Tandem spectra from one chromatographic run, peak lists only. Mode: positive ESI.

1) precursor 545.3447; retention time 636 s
mz:545.345 | relInt:100; mz:447.004 | relInt:3; mz:343.188 | relInt:11; mz:303.315 | relInt:4;
mz:84.081 | relInt:3

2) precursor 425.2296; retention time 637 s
mz:425.229 | relInt:100; mz:410.206 | relInt:15; mz:395.182 | relInt:16; mz:329.698 | relInt:1;
mz:224.272 | relInt:2; mz:74.097 | relInt:3; mz:64.004 | relInt:1

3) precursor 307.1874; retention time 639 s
mz:307.188 | relInt:100; mz:229.002 | relInt:6; mz:121.102 | relInt:5; mz:119.086 | relInt:5;
mz:109.101 | relInt:11; mz:109.065 | relInt:5; mz:107.086 | relInt:6; mz:95.086 | relInt:11;
mz:93.070 | relInt:7; mz:89.060 | relInt:5; mz:85.065 | relInt:6; mz:81.070 | relInt:11;
mz:77.926 | relInt:4; mz:69.071 | relInt:8

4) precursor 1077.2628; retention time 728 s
mz:1077.264 | relInt:100; mz:515.731 | relInt:3; mz:514.541 | relInt:3; mz:362.029 | relInt:4;
mz:361.024 | relInt:5; mz:360.030 | relInt:5; mz:359.026 | relInt:3; mz:357.072 | relInt:4;
mz:356.070 | relInt:4; mz:355.070 | relInt:5; mz:303.317 | relInt:5; mz:301.061 | relInt:5;
mz:300.063 | relInt:5; mz:299.062 | relInt:5; mz:288.013 | relInt:3; mz:287.009 | relInt:5;
mz:286.011 | relInt:5; mz:285.011 | relInt:6; mz:217.222 | relInt:5; mz:217.196 | relInt:11;
mz:167.056 | relInt:7; mz:91.058 | relInt:19

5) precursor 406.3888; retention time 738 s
mz:303.318 | relInt:6; mz:217.207 | relInt:12; mz:217.182 | relInt:10; mz:74.097 | relInt:100;
mz:57.071 | relInt:9

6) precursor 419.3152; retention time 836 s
mz:303.338 | relInt:12; mz:267.917 | relInt:7; mz:217.031 | relInt:32; mz:217.006 | relInt:9;
mz:149.024 | relInt:92; mz:91.021 | relInt:6; mz:85.102 | relInt:55; mz:71.086 | relInt:100;
mz:57.071 | relInt:49; mz:56.087 | relInt:6

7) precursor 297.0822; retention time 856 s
mz:283.066 | relInt:6; mz:283.030 | relInt:100; mz:281.052 | relInt:14; mz:266.999 | relInt:33;
mz:265.020 | relInt:9; mz:225.043 | relInt:12; mz:219.973 | relInt:8; mz:91.058 | relInt:26;
mz:73.047 | relInt:23; mz:69.070 | relInt:5

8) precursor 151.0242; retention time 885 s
mz:151.024 | relInt:100; mz:128.020 | relInt:92; mz:123.081 | relInt:48; mz:109.102 | relInt:53;
mz:109.065 | relInt:50; mz:105.070 | relInt:64; mz:95.086 | relInt:72; mz:81.070 | relInt:69

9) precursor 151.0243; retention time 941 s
mz:151.024 | relInt:96; mz:145.924 | relInt:33; mz:128.019 | relInt:100; mz:123.081 | relInt:60;
mz:118.035 | relInt:41; mz:109.904 | relInt:40; mz:109.065 | relInt:31; mz:107.086 | relInt:35;
mz:105.070 | relInt:31; mz:100.025 | relInt:35; mz:95.086 | relInt:62; mz:75.027 | relInt:30

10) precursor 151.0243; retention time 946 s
mz:151.024 | relInt:100; mz:148.977 | relInt:44; mz:128.019 | relInt:85; mz:118.035 | relInt:45;
mz:117.966 | relInt:49; mz:109.101 | relInt:31; mz:109.065 | relInt:58; mz:105.070 | relInt:37;
mz:105.003 | relInt:37; mz:100.025 | relInt:59; mz:95.086 | relInt:45; mz:87.092 | relInt:45;
mz:81.071 | relInt:27

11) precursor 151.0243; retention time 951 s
mz:151.025 | relInt:100; mz:148.978 | relInt:31; mz:128.020 | relInt:44; mz:118.036 | relInt:39;
mz:117.966 | relInt:30; mz:109.065 | relInt:25; mz:105.071 | relInt:30; mz:100.025 | relInt:32;
mz:95.086 | relInt:37; mz:81.071 | relInt:23; mz:67.055 | relInt:27

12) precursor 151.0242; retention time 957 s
mz:151.024 | relInt:100; mz:128.019 | relInt:88; mz:123.080 | relInt:39; mz:117.966 | relInt:62;
mz:116.966 | relInt:38; mz:109.064 | relInt:69; mz:95.086 | relInt:53; mz:81.070 | relInt:77;
mz:60.932 | relInt:33; mz:57.908 | relInt:30

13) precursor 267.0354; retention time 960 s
mz:267.035 | relInt:27; mz:265.020 | relInt:23; mz:252.983 | relInt:24; mz:240.945 | relInt:9;
mz:229.001 | relInt:34; mz:227.023 | relInt:21; mz:221.093 | relInt:12; mz:221.073 | relInt:10;
mz:211.026 | relInt:10; mz:91.058 | relInt:100; mz:73.047 | relInt:100

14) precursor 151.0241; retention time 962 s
mz:151.025 | relInt:100; mz:133.102 | relInt:25; mz:131.954 | relInt:77; mz:123.081 | relInt:48;
mz:109.102 | relInt:35; mz:109.065 | relInt:55; mz:107.086 | relInt:23; mz:105.071 | relInt:48;
mz:95.086 | relInt:69; mz:95.050 | relInt:21; mz:81.071 | relInt:68; mz:79.055 | relInt:21;
mz:67.055 | relInt:28

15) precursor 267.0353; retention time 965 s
mz:267.035 | relInt:22; mz:265.019 | relInt:25; mz:252.982 | relInt:32; mz:251.004 | relInt:8;
mz:250.970 | relInt:5; mz:248.989 | relInt:6; mz:247.012 | relInt:8; mz:240.946 | relInt:6;
mz:229.001 | relInt:48; mz:227.022 | relInt:13; mz:225.043 | relInt:7; mz:221.078 | relInt:7;
mz:211.028 | relInt:9; mz:91.058 | relInt:100; mz:73.047 | relInt:96

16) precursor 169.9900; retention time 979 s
mz:93.058 | relInt:75; mz:92.050 | relInt:100

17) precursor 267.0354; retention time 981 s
mz:267.035 | relInt:14; mz:265.019 | relInt:25; mz:252.983 | relInt:25; mz:251.004 | relInt:7;
mz:247.012 | relInt:4; mz:229.001 | relInt:32; mz:227.022 | relInt:10; mz:225.042 | relInt:6;
mz:211.027 | relInt:6; mz:91.058 | relInt:100; mz:73.047 | relInt:96

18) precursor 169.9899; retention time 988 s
mz:168.052 | relInt:19; mz:93.058 | relInt:70; mz:92.050 | relInt:100

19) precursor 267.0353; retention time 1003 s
mz:267.035 | relInt:22; mz:265.019 | relInt:20; mz:252.983 | relInt:32; mz:251.004 | relInt:9;
mz:247.012 | relInt:7; mz:240.947 | relInt:4; mz:229.001 | relInt:39; mz:227.022 | relInt:13;
mz:225.044 | relInt:7; mz:220.257 | relInt:8; mz:211.026 | relInt:5; mz:91.058 | relInt:100;
mz:73.047 | relInt:98

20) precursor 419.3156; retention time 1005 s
mz:149.023 | relInt:92; mz:85.102 | relInt:47; mz:71.086 | relInt:100; mz:57.071 | relInt:55

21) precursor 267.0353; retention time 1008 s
mz:267.035 | relInt:20; mz:265.019 | relInt:19; mz:252.983 | relInt:22; mz:251.005 | relInt:7;
mz:247.012 | relInt:7; mz:229.002 | relInt:36; mz:227.023 | relInt:12; mz:225.043 | relInt:7;
mz:217.833 | relInt:12; mz:211.028 | relInt:6; mz:91.058 | relInt:100; mz:73.047 | relInt:93

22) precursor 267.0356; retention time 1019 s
mz:267.035 | relInt:17; mz:265.020 | relInt:17; mz:252.983 | relInt:25; mz:251.004 | relInt:11;
mz:247.013 | relInt:8; mz:229.002 | relInt:32; mz:227.023 | relInt:12; mz:224.979 | relInt:21;
mz:223.740 | relInt:7; mz:177.961 | relInt:5; mz:91.058 | relInt:100; mz:84.081 | relInt:5;
mz:73.047 | relInt:91; mz:72.082 | relInt:7; mz:55.055 | relInt:5

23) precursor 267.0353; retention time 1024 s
mz:267.035 | relInt:22; mz:265.019 | relInt:20; mz:252.984 | relInt:27; mz:251.005 | relInt:9;
mz:248.991 | relInt:6; mz:247.012 | relInt:5; mz:240.946 | relInt:7; mz:229.002 | relInt:37;
mz:227.023 | relInt:13; mz:225.042 | relInt:6; mz:211.028 | relInt:6; mz:91.058 | relInt:100;
mz:73.047 | relInt:99; mz:61.011 | relInt:4

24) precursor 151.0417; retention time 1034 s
mz:151.041 | relInt:43; mz:127.889 | relInt:27; mz:123.117 | relInt:29; mz:109.101 | relInt:80;
mz:109.065 | relInt:61; mz:107.085 | relInt:39; mz:105.070 | relInt:40; mz:95.086 | relInt:100;
mz:95.050 | relInt:28; mz:93.055 | relInt:54; mz:81.070 | relInt:64; mz:67.055 | relInt:47

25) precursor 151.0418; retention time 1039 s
mz:151.041 | relInt:88; mz:109.101 | relInt:47; mz:109.065 | relInt:44; mz:105.071 | relInt:32;
mz:100.936 | relInt:42; mz:95.086 | relInt:100; mz:81.070 | relInt:40; mz:75.044 | relInt:27

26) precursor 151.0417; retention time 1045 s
mz:151.041 | relInt:100; mz:123.080 | relInt:48; mz:109.102 | relInt:55; mz:109.065 | relInt:88;
mz:105.070 | relInt:50; mz:100.936 | relInt:88; mz:95.086 | relInt:99; mz:93.071 | relInt:37;
mz:93.055 | relInt:63; mz:81.071 | relInt:94; mz:79.054 | relInt:40; mz:75.044 | relInt:39;
mz:75.027 | relInt:29; mz:73.047 | relInt:35

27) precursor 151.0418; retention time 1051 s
mz:151.041 | relInt:79; mz:123.118 | relInt:30; mz:123.081 | relInt:35; mz:109.102 | relInt:62;
mz:109.065 | relInt:89; mz:105.071 | relInt:31; mz:100.936 | relInt:31; mz:95.086 | relInt:100;
mz:93.055 | relInt:46; mz:93.037 | relInt:30; mz:91.058 | relInt:51; mz:81.070 | relInt:48;
mz:75.044 | relInt:32; mz:73.047 | relInt:40; mz:67.055 | relInt:46; mz:54.000 | relInt:25

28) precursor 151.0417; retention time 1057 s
mz:151.041 | relInt:95; mz:142.044 | relInt:31; mz:109.101 | relInt:63; mz:109.065 | relInt:74;
mz:100.936 | relInt:43; mz:95.086 | relInt:74; mz:93.070 | relInt:36; mz:93.054 | relInt:31;
mz:93.037 | relInt:35; mz:91.058 | relInt:41; mz:81.070 | relInt:100; mz:79.055 | relInt:41;
mz:75.044 | relInt:43; mz:73.047 | relInt:50

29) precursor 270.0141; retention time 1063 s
mz:173.149 | relInt:76; mz:94.079 | relInt:64; mz:91.058 | relInt:100; mz:79.893 | relInt:70

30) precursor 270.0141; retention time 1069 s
mz:224.270 | relInt:100; mz:113.914 | relInt:78; mz:91.057 | relInt:97

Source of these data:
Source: Mastigocladus laminosus SAG 4.840
Acquired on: Q Exactive HF
Material: culture supernatant
Extract: solid phase extraction
Setting: shaking flask culture
Project: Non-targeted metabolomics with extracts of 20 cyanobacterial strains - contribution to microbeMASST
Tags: Cyanobacteria, Non-targeted metabolomics
